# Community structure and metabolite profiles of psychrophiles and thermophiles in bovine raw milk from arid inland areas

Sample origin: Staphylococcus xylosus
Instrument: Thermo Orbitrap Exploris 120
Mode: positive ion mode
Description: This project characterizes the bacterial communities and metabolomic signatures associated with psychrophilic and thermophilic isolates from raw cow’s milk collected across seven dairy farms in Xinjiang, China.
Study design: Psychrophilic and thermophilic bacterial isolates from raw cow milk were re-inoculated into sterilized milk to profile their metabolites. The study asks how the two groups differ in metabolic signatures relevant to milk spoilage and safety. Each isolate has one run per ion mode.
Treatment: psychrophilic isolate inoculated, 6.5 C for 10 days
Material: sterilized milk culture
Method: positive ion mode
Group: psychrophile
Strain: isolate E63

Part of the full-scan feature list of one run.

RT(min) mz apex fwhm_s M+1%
0.78 240.0519 6.8e4 2 -
0.78 202.1805 6.3e4 6 -
0.78 399.0444 4.9e4 3 -
0.78 236.1133 4.5e4 3 -
0.79 547.1458 3.0e5 3 -
0.79 363.1139 2.4e5 3 64
0.79 711.6964 2.2e5 2 -
0.79 280.0925 2.0e5 2 -
0.79 432.1719 1.8e5 2 -
0.79 574.1046 1.7e5 3 -
0.79 567.5975 1.6e5 2 113
0.79 623.1690 1.5e5 1 -
0.79 738.6548 1.4e5 2 -
0.79 649.2190 1.4e5 3 -
0.79 349.1323 1.3e5 3 -
0.79 109.0285 1.2e5 3 -
0.79 882.7551 1.2e5 2 -
0.79 847.2937 1.1e5 2 -
0.79 150.5216 1.0e5 3 -
0.79 614.1829 1.0e5 2 -
0.79 572.1045 9.9e4 2 -
0.79 181.0587 9.8e4 1 -
0.79 444.1406 9.3e4 1 -
0.79 236.9907 9.1e4 3 -
0.79 550.1467 8.9e4 2 -
0.79 209.0498 8.8e4 3 -
0.79 244.0947 8.3e4 1 -
0.79 453.1093 7.0e4 2 -
0.79 130.0149 6.7e4 3 -
0.79 618.1099 5.6e4 3 -
0.79 273.0822 4.2e5 3 33
0.79 883.2581 3.8e5 2 60
0.79 567.1046 3.6e5 3 50
0.79 702.2670 2.8e5 2 33
0.79 288.0596 2.5e5 3 54
0.79 918.2158 2.1e5 2 -
0.79 630.6702 1.8e5 2 101
0.79 369.5865 1.4e5 2 -
0.79 632.1748 1.4e5 2 -
0.79 337.0221 1.3e5 2 -
